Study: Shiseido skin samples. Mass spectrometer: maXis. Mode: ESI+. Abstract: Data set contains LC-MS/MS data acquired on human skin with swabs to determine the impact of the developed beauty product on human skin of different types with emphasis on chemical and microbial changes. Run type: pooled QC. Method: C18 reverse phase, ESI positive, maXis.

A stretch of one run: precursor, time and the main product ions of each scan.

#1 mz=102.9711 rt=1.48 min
84.959 [999], 97.032 [359], 102.968 [249]

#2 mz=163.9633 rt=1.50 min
85.047 [255], 123.093 [78], 126.985 [149], 133.980 [999], 135.007 [283], 139.154 [37], 142.988 [370], 143.841 [78], 143.912 [47], 149.021 [252]

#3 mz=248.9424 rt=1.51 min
140.919 [237], 155.919 [507], 164.921 [219], 164.992 [120], 165.038 [106], 165.084 [354], 170.920 [339], 176.904 [270], 183.100 [423], 184.973 [160], 186.952 [106], 194.906 [999], 200.956 [500], 203.914 [416], 204.932 [248], 209.948 [314], 211.891 [51], 212.930 [397], 214.920 [303], 222.943 [259], 227.962 [270], 230.260 [51], 230.930 [401], 232.931 [463]

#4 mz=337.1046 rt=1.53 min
234.852 [65], 242.972 [41], 254.876 [74], 260.903 [20], 261.894 [93], 273.895 [96], 280.916 [139], 281.211 [61], 290.906 [81], 292.849 [77], 294.916 [45], 296.895 [75], 298.901 [89], 299.872 [66], 300.023 [16], 306.903 [86], 307.903 [124], 308.915 [64], 312.930 [189], 314.883 [76], 318.897 [46], 319.226 [83], 320.926 [26], 326.914 [59], 327.147 [32], 334.907 [34], 335.207 [61], 337.104 [999]

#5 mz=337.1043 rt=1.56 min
146.022 [12], 194.907 [71], 224.937 [43], 244.867 [63], 246.192 [12], 247.855 [55], 258.885 [38], 267.913 [43], 271.908 [25], 272.888 [63], 274.898 [43], 274.912 [39], 276.898 [42], 283.874 [70], 286.020 [15], 300.888 [79], 306.878 [12], 308.910 [121], 312.905 [39], 315.891 [21], 318.909 [48], 320.891 [73], 323.895 [88], 334.066 [62], 337.105 [999]

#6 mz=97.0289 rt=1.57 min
78.998 [621], 79.016 [682], 88.024 [999]

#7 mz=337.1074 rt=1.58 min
125.988 [136], 127.841 [81], 241.866 [126], 244.872 [102], 266.178 [75], 267.916 [109], 269.919 [79], 272.881 [124], 274.907 [74], 280.918 [84], 285.263 [83], 288.882 [92], 289.908 [104], 290.903 [160], 290.965 [83], 296.882 [98], 298.916 [130], 307.901 [84], 308.917 [274], 309.128 [90], 310.918 [81], 319.189 [81], 320.897 [155], 327.920 [96], 328.843 [73], 329.889 [115], 333.850 [97], 337.105 [999]

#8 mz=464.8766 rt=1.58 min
314.852 [292], 332.871 [340], 333.335 [215], 339.008 [181], 350.872 [205], 356.810 [162], 368.887 [171], 370.888 [169], 374.823 [292], 377.869 [134], 379.999 [137], 380.818 [162], 381.814 [216], 384.805 [211], 386.846 [139], 392.824 [231], 410.828 [282], 412.881 [158], 419.905 [171], 428.847 [299], 429.849 [145], 430.845 [192], 436.832 [130], 446.860 [786], 448.865 [346], 449.870 [211], 462.923 [147], 464.876 [999]

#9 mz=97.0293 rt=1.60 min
78.999 [599], 97.027 [999]

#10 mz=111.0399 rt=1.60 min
79.016 [301], 88.025 [230], 90.525 [231], 93.982 [186], 99.216 [32], 99.532 [999], 102.534 [160], 108.538 [284]

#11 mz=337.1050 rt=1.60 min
222.928 [70], 233.887 [113], 237.872 [195], 264.864 [109], 264.947 [147], 266.847 [143], 272.887 [249], 274.897 [216], 290.906 [222], 291.889 [122], 294.921 [41], 300.887 [147], 306.920 [40], 308.915 [155], 309.907 [106], 310.911 [170], 311.176 [90], 311.895 [154], 312.928 [136], 319.176 [127], 319.994 [73], 320.908 [92], 326.918 [78], 327.886 [181], 331.895 [127], 335.178 [82], 335.216 [86], 337.104 [999]

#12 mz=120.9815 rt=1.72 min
84.960 [999], 102.010 [34], 102.969 [440], 103.055 [33], 120.980 [398]

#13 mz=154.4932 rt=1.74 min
108.028 [77], 108.997 [135], 118.940 [230], 124.974 [999], 130.999 [207], 142.986 [314]

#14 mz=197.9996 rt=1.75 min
84.962 [535], 121.093 [256], 152.950 [283], 169.853 [55], 170.971 [310], 173.962 [447], 174.978 [999], 178.963 [119], 178.986 [310], 180.989 [307], 192.981 [245]

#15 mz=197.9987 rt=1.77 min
144.964 [237], 170.961 [204], 174.984 [999], 176.979 [234], 178.983 [227]

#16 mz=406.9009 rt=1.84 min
196.912 [533], 241.934 [552], 274.905 [400], 285.872 [490], 296.836 [471], 312.062 [457], 315.862 [380], 321.252 [380], 324.364 [542], 328.880 [457], 332.869 [699], 336.919 [290], 338.848 [447], 343.882 [371], 350.878 [352], 351.362 [361], 351.874 [323], 354.894 [466], 359.253 [328], 368.842 [385], 368.874 [352], 369.383 [476], 370.896 [904], 375.876 [338], 379.947 [419], 388.350 [576], 388.897 [999], 389.855 [342]

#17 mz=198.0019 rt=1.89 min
146.044 [186], 156.962 [219], 158.965 [301], 161.011 [282], 174.979 [999], 176.983 [244], 180.094 [235], 188.971 [142], 192.988 [331], 194.905 [200], 194.994 [208], 198.001 [545]

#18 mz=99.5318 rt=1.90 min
79.016 [324], 88.024 [999], 97.027 [123]

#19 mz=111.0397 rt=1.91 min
79.019 [999], 88.022 [947], 96.011 [542], 97.027 [575], 99.001 [618], 99.031 [292], 105.014 [471]

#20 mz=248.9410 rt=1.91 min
155.920 [321], 157.102 [293], 158.986 [336], 191.952 [311], 194.901 [117], 200.942 [555], 202.987 [59], 209.030 [284], 213.912 [265], 214.920 [308], 222.938 [197], 225.916 [126], 230.159 [40], 230.938 [207], 230.951 [274], 231.053 [225], 232.925 [453], 235.938 [321], 239.931 [999]

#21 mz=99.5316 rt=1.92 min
79.020 [999], 80.993 [278], 82.043 [28], 82.074 [96], 88.021 [402], 97.031 [670]

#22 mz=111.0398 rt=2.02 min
88.023 [999], 92.954 [516], 97.027 [516], 99.017 [488]

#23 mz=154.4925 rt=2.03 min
106.962 [423], 113.963 [455], 115.967 [916], 125.003 [404], 127.077 [404], 131.978 [572], 133.982 [999]

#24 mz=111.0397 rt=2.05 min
79.018 [274], 88.024 [751], 96.009 [333], 97.029 [999], 99.015 [186], 99.861 [41], 100.031 [516], 102.034 [248], 108.112 [52]

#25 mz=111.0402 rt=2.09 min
87.004 [171], 88.024 [999], 89.998 [69], 91.028 [294], 91.880 [215], 93.041 [141], 96.011 [192], 97.030 [347], 97.099 [125]

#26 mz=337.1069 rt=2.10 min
142.122 [17], 148.094 [17], 236.852 [90], 253.878 [71], 254.882 [57], 276.134 [85], 276.158 [79], 281.893 [137], 290.917 [93], 295.889 [59], 297.002 [80], 299.199 [50], 300.898 [71], 301.106 [91], 305.880 [106], 308.910 [116], 310.892 [62], 311.187 [62], 315.898 [13], 318.907 [84], 319.187 [60], 320.895 [60], 329.894 [55], 335.187 [59], 337.106 [999]

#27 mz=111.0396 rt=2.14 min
74.975 [157], 79.020 [999], 87.003 [198], 87.049 [75], 87.872 [173], 88.022 [658], 88.124 [56], 89.974 [63], 92.985 [203], 96.009 [280], 97.029 [658], 97.993 [140], 98.878 [52], 100.012 [207], 100.033 [201], 100.956 [77], 109.040 [178]

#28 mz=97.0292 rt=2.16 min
78.967 [999]

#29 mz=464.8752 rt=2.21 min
96.998 [352], 296.850 [554], 314.854 [514], 321.888 [250], 322.830 [364], 332.864 [590], 345.821 [357], 348.828 [228], 350.877 [450], 356.817 [635], 358.838 [262], 368.885 [385], 374.819 [438], 376.198 [283], 386.893 [295], 392.747 [228], 392.834 [811], 394.828 [331], 410.832 [619], 423.140 [288], 428.844 [671], 429.859 [359], 440.814 [285], 444.836 [390], 446.862 [711], 447.866 [295], 448.848 [307], 464.872 [999]

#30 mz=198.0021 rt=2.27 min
84.960 [158], 170.965 [112], 174.986 [349], 176.955 [164], 176.978 [120], 179.063 [44], 180.958 [175], 192.979 [255], 193.972 [243], 194.906 [128], 194.989 [243], 198.002 [999]

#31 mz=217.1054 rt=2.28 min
174.041 [97], 179.986 [143], 182.923 [29], 198.956 [81], 201.203 [31], 202.966 [163], 215.018 [147], 217.105 [999]

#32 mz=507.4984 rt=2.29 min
95.022 [214], 150.967 [150], 190.063 [212], 248.870 [254], 259.921 [159], 266.839 [164], 282.858 [164], 330.920 [170], 337.091 [166], 369.897 [223], 370.802 [234], 377.914 [192], 382.815 [153], 431.364 [248], 432.940 [179], 435.159 [153], 446.877 [157], 451.141 [217], 453.938 [389], 454.805 [159], 454.888 [203], 455.722 [146], 457.823 [298], 465.023 [159], 498.480 [396], 499.000 [190], 502.434 [217], 507.496 [999]

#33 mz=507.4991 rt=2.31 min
95.009 [389], 256.967 [319], 307.842 [171], 319.931 [253], 334.843 [264], 354.292 [187], 358.828 [264], 368.900 [253], 369.869 [373], 370.836 [163], 395.898 [225], 400.846 [443], 410.791 [179], 412.317 [288], 441.923 [478], 447.827 [233], 451.523 [311], 454.789 [202], 456.837 [187], 459.834 [381], 460.841 [260], 469.791 [241], 474.841 [222], 480.491 [548], 488.836 [260], 498.491 [653], 498.996 [439], 507.500 [999]

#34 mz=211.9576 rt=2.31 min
133.979 [999], 144.042 [380], 149.058 [246], 165.922 [242], 170.957 [194], 188.972 [325], 192.947 [159], 193.947 [274], 193.978 [345], 194.909 [317], 194.949 [281], 194.992 [305], 195.120 [729], 200.942 [686], 206.981 [250], 208.937 [400]

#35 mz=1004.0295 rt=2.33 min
223.899 [139], 460.342 [118], 524.883 [102], 660.431 [154], 722.154 [77], 732.375 [57], 735.970 [62], 754.670 [112], 764.613 [78], 787.621 [104], 789.994 [59], 796.697 [90], 802.637 [143], 817.688 [59], 837.330 [95], 849.945 [60], 863.706 [57], 902.002 [141], 921.898 [77], 922.010 [42], 930.577 [88], 942.105 [52], 943.921 [84], 943.994 [999], 944.193 [85], 944.989 [439], 945.595 [46], 960.681 [66]

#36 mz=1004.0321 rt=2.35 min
246.912 [65], 264.131 [51], 371.873 [56], 405.170 [17], 496.312 [74], 628.796 [30], 641.642 [84], 703.216 [51], 744.701 [72], 773.680 [46], 774.745 [108], 780.668 [52], 785.417 [53], 791.990 [51], 797.109 [61], 822.169 [71], 868.586 [17], 873.911 [112], 908.597 [29], 921.984 [70], 937.289 [65], 943.986 [999], 944.984 [118]

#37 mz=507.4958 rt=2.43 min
95.011 [508], 166.957 [416], 168.977 [491], 235.112 [572], 242.002 [422], 244.987 [485], 263.910 [439], 291.896 [572], 301.078 [612], 331.989 [502], 335.045 [560], 353.865 [525], 374.844 [508], 410.307 [410], 418.826 [462], 419.360 [514], 428.845 [439], 430.348 [566], 451.491 [537], 454.456 [456], 464.869 [728], 477.029 [583], 482.802 [601], 488.832 [502], 488.880 [566], 495.820 [560], 498.485 [999], 498.991 [525]

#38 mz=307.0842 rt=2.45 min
156.012 [255], 185.901 [354], 186.031 [338], 197.083 [164], 204.039 [193], 213.106 [172], 214.118 [156], 217.150 [271], 248.940 [169], 253.986 [188], 254.939 [481], 263.881 [287], 267.900 [250], 267.927 [199], 271.030 [414], 272.002 [379], 279.086 [519], 280.919 [287], 285.058 [169], 297.900 [236], 298.070 [897], 298.209 [169], 299.010 [693], 300.003 [255], 300.057 [242], 304.983 [196], 305.159 [279], 307.081 [999]

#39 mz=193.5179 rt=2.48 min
92.046 [90], 93.057 [194], 106.988 [98], 107.062 [358], 108.044 [405], 109.050 [87], 113.033 [102], 122.948 [86], 132.056 [92], 135.051 [110], 141.024 [187], 148.970 [154], 150.024 [290], 151.023 [102], 153.976 [185], 156.010 [999], 157.017 [146], 158.972 [93], 161.036 [109], 171.987 [196], 173.000 [226], 174.973 [207], 175.958 [174], 175.979 [203], 176.982 [956], 177.150 [91], 182.008 [342], 189.998 [640]

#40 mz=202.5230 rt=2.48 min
88.956 [141], 97.938 [187], 106.036 [143], 107.062 [291], 110.995 [259], 113.966 [159], 124.014 [195], 126.022 [137], 133.060 [163], 136.947 [180], 140.015 [221], 144.952 [156], 150.033 [334], 153.977 [245], 156.013 [999], 156.915 [189], 157.005 [159], 164.955 [161], 166.809 [182], 172.964 [291], 180.800 [80], 183.015 [89], 183.173 [169], 184.968 [556], 187.961 [280], 189.995 [532], 191.021 [148], 201.000 [159]

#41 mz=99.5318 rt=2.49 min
88.023 [999], 90.527 [434], 97.530 [235], 99.530 [601]

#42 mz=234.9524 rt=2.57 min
101.058 [61], 160.851 [15], 164.924 [35], 180.892 [64], 180.916 [83], 181.042 [50], 189.045 [69], 198.927 [186], 200.954 [69], 202.950 [74], 216.937 [174], 234.952 [999]

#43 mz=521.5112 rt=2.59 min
95.014 [164], 166.025 [112], 175.993 [91], 272.892 [85], 304.881 [96], 310.913 [95], 317.936 [98], 377.965 [127], 390.823 [89], 391.981 [87], 404.488 [122], 418.336 [188], 423.318 [81], 438.027 [176], 443.855 [95], 445.856 [148], 482.837 [98], 498.493 [325], 498.993 [95], 499.997 [115], 501.133 [95], 501.524 [118], 506.788 [83], 507.502 [999], 507.990 [219], 510.502 [89], 512.867 [89], 516.522 [132]

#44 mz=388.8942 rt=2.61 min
235.907 [186], 238.870 [181], 244.907 [176], 254.878 [136], 266.862 [209], 274.903 [184], 278.929 [212], 293.134 [138], 296.856 [161], 314.847 [394], 316.858 [202], 325.886 [179], 328.384 [181], 336.224 [229], 337.389 [187], 339.403 [229], 349.850 [212], 350.886 [141], 352.869 [272], 353.869 [136], 359.851 [220], 368.879 [270], 369.881 [187], 370.881 [570], 372.883 [255], 377.872 [202], 386.898 [225], 388.891 [999]

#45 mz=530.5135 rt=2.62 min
205.083 [408], 254.878 [354], 271.929 [241], 284.851 [398], 296.833 [348], 329.836 [254], 339.306 [284], 348.864 [414], 358.904 [324], 366.874 [328], 368.900 [271], 386.477 [254], 395.486 [307], 396.175 [247], 419.831 [341], 426.768 [307], 428.834 [267], 441.495 [297], 453.958 [244], 462.192 [321], 489.655 [301], 498.519 [237], 500.490 [331], 502.785 [428], 504.776 [338], 507.500 [999], 511.837 [287], 521.552 [361]

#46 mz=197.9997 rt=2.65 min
95.084 [280], 117.986 [317], 156.972 [283], 174.987 [750], 192.998 [255], 195.919 [298], 198.001 [999]

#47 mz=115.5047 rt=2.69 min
79.002 [730], 104.026 [999]

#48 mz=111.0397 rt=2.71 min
79.016 [495], 87.004 [590], 88.024 [999], 92.986 [86], 97.029 [375], 97.056 [34], 99.012 [289], 100.081 [106], 108.018 [92]

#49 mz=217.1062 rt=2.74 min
92.049 [85], 98.062 [15], 149.015 [90], 155.068 [82], 156.011 [46], 162.938 [65], 174.979 [71], 176.966 [47], 177.040 [71], 179.985 [60], 192.967 [63], 217.105 [999]

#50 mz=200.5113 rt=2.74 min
80.052 [114], 92.050 [251], 107.061 [218], 108.048 [162], 110.057 [108], 117.957 [106], 140.018 [93], 146.950 [85], 148.016 [93], 152.972 [91], 156.014 [945], 157.019 [313], 158.010 [197], 166.073 [128], 167.031 [135], 167.966 [252], 168.086 [175], 169.968 [100], 170.957 [99], 182.982 [88], 185.974 [999], 187.972 [210], 188.976 [189], 189.004 [861], 190.006 [581], 191.000 [104], 198.008 [287], 199.008 [139]

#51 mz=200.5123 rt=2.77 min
93.056 [205], 95.971 [46], 107.059 [109], 140.038 [131], 140.070 [111], 140.956 [148], 155.106 [127], 156.011 [999], 156.089 [19], 157.022 [287], 159.968 [101], 169.018 [29], 173.926 [34], 176.982 [111], 180.065 [88], 182.973 [152], 185.978 [257], 186.075 [51], 186.933 [152], 186.956 [85], 189.005 [422], 190.006 [439], 194.985 [111], 197.998 [151]
